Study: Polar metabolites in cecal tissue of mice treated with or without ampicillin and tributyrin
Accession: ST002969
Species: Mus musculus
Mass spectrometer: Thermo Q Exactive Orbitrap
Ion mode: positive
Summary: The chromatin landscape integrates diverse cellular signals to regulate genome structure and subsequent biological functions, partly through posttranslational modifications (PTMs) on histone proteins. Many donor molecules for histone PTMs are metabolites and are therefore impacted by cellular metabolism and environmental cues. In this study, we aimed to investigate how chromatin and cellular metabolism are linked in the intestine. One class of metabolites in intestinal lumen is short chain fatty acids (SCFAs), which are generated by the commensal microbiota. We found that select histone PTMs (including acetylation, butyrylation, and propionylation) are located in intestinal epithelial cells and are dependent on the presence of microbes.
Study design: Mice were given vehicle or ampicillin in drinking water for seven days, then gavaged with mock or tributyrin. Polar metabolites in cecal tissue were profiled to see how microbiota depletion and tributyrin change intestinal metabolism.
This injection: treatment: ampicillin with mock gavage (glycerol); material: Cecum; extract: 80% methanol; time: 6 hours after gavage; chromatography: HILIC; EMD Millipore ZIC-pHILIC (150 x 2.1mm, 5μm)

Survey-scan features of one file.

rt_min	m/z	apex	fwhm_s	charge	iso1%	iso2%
16.01	136.062	6.8e5	26	-	-	-
16.01	260.053	5.1e5	13	-	-	-
16.01	262.103	5.0e5	15	1	15	13
16.01	381.100	3.5e5	13	1	14	-
16.01	397.074	2.7e5	13	-	-	-
16.01	214.647	2.2e5	22	2	27	-
16.01	144.102	1.3e5	42	-	-	-
16.01	250.092	7.1e4	22	-	-	-
16.01	639.125	1.6e5	13	1	20	5
16.01	462.182	1.5e5	13	1	16	8
16.04	296.064	4.8e5	13	-	-	-
16.04	280.674	1.1e5	17	-	-	-
16.04	199.132	9.2e4	26	-	-	-
16.05	771.115	2.4e5	11	1	23	6
16.05	536.079	2.1e5	11	1	15	-
16.05	549.178	1.0e5	11	1	19	-
16.05	471.089	9.5e4	11	1	13	-
16.05	747.114	7.3e4	11	1	22	-
16.07	179.055	3.7e5	17	-	-	-
16.07	72.979	3.5e5	9	-	-	-
16.07	197.066	2.5e5	15	-	-	-
16.07	205.154	2.5e5	26	-	-	-
16.07	277.139	1.8e5	20	-	-	-
16.07	226.038	1.5e5	15	-	-	-
16.07	133.049	1.1e5	17	-	-	-
16.07	319.125	1.0e5	17	-	-	-
16.07	324.129	8.4e4	24	-	-	-
16.07	145.061	8.2e4	11	-	-	-
16.07	360.122	8.0e4	16	-	-	-
16.07	247.048	7.7e4	33	-	-	-
16.07	69.045	7.3e4	16	-	-	-
16.07	402.102	7.0e4	9	-	-	-
16.08	519.127	4.9e5	22	1	18	4
16.08	850.108	3.2e5	13	1	25	8
16.08	705.612	1.4e5	22	-	-	-
16.08	507.101	9.0e4	13	-	-	-
16.08	716.212	8.6e4	18	1	31	-
16.10	376.145	6.3e5	18	-	-	-
16.10	70.065	8.1e4	13	-	-	-
16.10	255.064	7.6e4	13	-	-	-
16.11	570.154	3.7e5	15	1	19	5
16.11	705.863	2.0e5	20	-	-	-
16.11	461.035	1.2e5	20	-	-	-
16.11	656.097	1.2e5	18	1	16	-
16.11	559.107	9.9e4	20	-	-	-
16.11	578.140	7.0e4	13	-	-	-
16.13	359.118	5.0e5	17	-	-	-
16.13	424.134	8.1e4	13	-	-	-
16.14	483.046	2.7e5	14	1	14	-
16.14	706.114	1.7e5	20	-	-	-
16.16	343.113	6.9e5	16	-	-	-
16.16	290.020	4.4e5	14	-	-	-
16.16	194.032	3.5e5	14	-	-	-
16.16	249.999	3.1e5	22	-	-	-
16.16	195.017	2.7e5	14	-	-	-
16.16	122.995	2.5e5	9	-	-	-
16.16	138.055	2.4e5	18	-	-	-
16.16	395.109	2.3e5	20	-	-	-
16.16	216.014	2.0e5	22	-	-	-
16.16	123.979	1.9e5	13	-	-	-
16.16	261.119	1.4e5	16	-	-	-
16.16	168.065	1.3e5	18	-	-	-
16.16	405.009	1.3e5	13	-	-	-
16.16	279.090	1.1e5	22	-	-	-
16.16	377.148	9.4e4	15	-	-	-
16.16	231.988	7.7e4	20	-	-	-
16.17	819.124	4.8e5	14	1	25	9
16.17	445.061	3.1e5	20	1	9	-
16.17	625.115	2.6e5	16	1	21	5
16.17	616.045	2.2e5	14	1	21	5
16.17	706.364	8.7e4	24	-	-	-
16.17	616.104	7.7e4	13	-	-	-
16.19	325.102	4.6e5	18	-	-	-
16.19	72.978	4.4e5	14	-	-	-
16.19	423.130	4.0e5	20	-	-	-
16.19	234.025	3.6e5	20	-	-	-
16.19	301.152	2.9e5	20	-	-	-
16.19	133.074	2.0e5	18	-	-	-
16.19	405.068	1.8e5	13	-	-	-
16.19	422.036	1.3e5	18	-	-	-
16.19	315.106	8.0e4	15	-	-	-
16.19	270.096	8.0e4	18	-	-	-
16.19	167.045	7.8e4	11	-	-	-
16.19	87.055	7.4e4	162	-	-	-
16.20	450.128	5.4e5	20	1	16	-
16.20	507.134	1.9e5	16	1	17	-
16.20	664.172	1.9e5	16	1	27	11
16.20	500.607	1.6e5	20	1	12	-
16.20	661.163	1.0e5	18	1	23	-
16.22	112.050	4.4e5	13	-	-	-
16.22	274.092	3.0e5	16	-	-	-
16.22	297.101	2.8e5	22	-	-	-
16.22	292.103	2.6e5	16	-	-	-
16.22	193.036	2.1e5	18	-	-	-
16.22	350.057	7.6e4	13	-	-	-
16.23	535.095	2.9e5	15	1	15	-
16.23	596.240	2.8e5	20	-	-	-
16.23	826.190	2.6e5	13	1	32	10
16.23	750.407	8.1e4	16	2	97	-
16.25	138.112	9.8e4	19	-	-	-
